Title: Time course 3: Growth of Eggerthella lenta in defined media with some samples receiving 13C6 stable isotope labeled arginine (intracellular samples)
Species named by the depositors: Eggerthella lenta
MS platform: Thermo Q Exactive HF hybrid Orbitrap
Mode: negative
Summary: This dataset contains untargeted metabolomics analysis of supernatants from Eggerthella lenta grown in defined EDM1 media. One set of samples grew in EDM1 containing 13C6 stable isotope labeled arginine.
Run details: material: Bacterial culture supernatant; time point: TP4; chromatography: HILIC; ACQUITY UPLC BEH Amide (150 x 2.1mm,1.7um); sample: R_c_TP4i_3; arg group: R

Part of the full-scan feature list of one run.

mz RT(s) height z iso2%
134.7412 555 1.1e4 - -
212.0183 556 2.1e4 - -
96.9665 557 1.6e5 - -
414.8462 557 6.6e4 - -
392.9050 557 6.4e4 - -
684.8320 557 5.9e4 - -
706.8141 557 4.7e4 - -
392.8491 557 3.0e4 - -
782.8085 557 2.7e4 - -
642.7746 557 2.1e4 - -
455.8130 557 2.0e4 - -
104.9038 557 1.7e4 - -
116.0125 557 1.5e4 - -
586.8547 558 1.6e5 - -
73.2313 558 8.8e4 - -
73.2326 558 6.8e4 - -
78.9724 558 5.4e4 - -
129.0558 558 1.1e5 - -
158.9253 558 9.8e4 - -
96.9741 558 8.5e4 - -
610.8004 558 7.4e4 - -
374.8385 558 3.3e4 - -
98.9559 558 2.8e4 - -
97.7257 558 2.0e4 - -
496.8636 558 2.0e4 - -
414.8867 558 1.9e4 - -
398.8864 558 1.7e4 - -
97.7274 558 1.6e4 - -
145.0699 558 1.5e4 - -
542.7972 559 7.6e4 - -
198.8992 559 5.4e4 - -
508.9946 559 4.9e4 - -
668.8161 559 1.4e4 - -
198.8934 560 1.2e5 - -
544.7979 560 2.5e4 - -
490.8816 560 2.3e4 - -
276.8521 560 3.4e4 - -
608.8371 561 9.7e4 - -
176.8898 561 3.9e4 - -
334.8799 561 2.9e4 - -
804.7913 561 2.7e4 - -
90.9865 561 2.5e4 - -
103.0400 561 1.1e4 - -
130.0509 562 1.6e5 - -
296.8202 562 9.3e4 1 -
335.8747 562 7.4e4 - -
289.8692 562 5.2e4 - -
179.8844 562 5.1e4 - -
390.8710 562 3.7e4 - -
243.8636 562 3.2e4 - -
196.9033 562 2.1e4 - -
144.0455 562 2.1e4 - -
662.7567 562 1.9e4 - -
294.8261 562 1.5e4 - -
217.8539 562 1.4e4 - -
116.0378 562 1.4e4 - -
448.8157 562 1.3e4 - -
95.0252 562 1.2e4 - -
466.8023 562 1.2e4 - -
105.9894 562 1.2e4 - -
198.9178 562 2.7e4 - -
238.8977 562 2.7e4 - -
134.8946 562 2.6e4 - -
96.7015 562 2.1e4 - -
193.9078 562 1.6e4 - -
337.8232 562 1.6e4 - -
296.8713 562 1.5e4 - -
88.9881 562 1.5e4 - -
210.9625 563 6.4e4 - -
216.8538 563 4.9e4 - -
161.9137 563 2.9e4 - -
132.8679 563 2.9e4 - -
434.8645 563 2.8e4 - -
336.8876 563 2.2e4 - -
117.0430 563 1.6e4 - -
157.9313 563 1.4e4 - -
232.9313 564 1.6e5 1 -
229.9373 564 8.8e4 - -
188.9418 564 3.1e4 - -
134.8651 564 1.9e4 - -
252.0393 564 9.2e4 - -
118.9268 565 2.2e4 - -
112.9880 565 1.2e4 - -
241.0920 566 1.3e5 - -
173.7474 566 8.8e4 - -
172.4650 566 8.4e4 - -
179.1245 566 7.4e4 - -
132.0796 566 5.4e4 - -
328.1739 566 4.0e4 - -
209.0813 566 3.8e4 - -
793.4179 566 3.4e4 - -
93.0458 566 2.4e4 - -
129.9363 566 2.3e4 - -
165.0224 566 2.3e4 - -
137.0356 566 2.0e4 - -
158.0460 566 1.8e4 - -
695.4405 566 1.1e5 - -
236.1001 566 7.5e4 - -
98.9392 566 5.3e4 - -
410.2120 566 4.3e4 - -
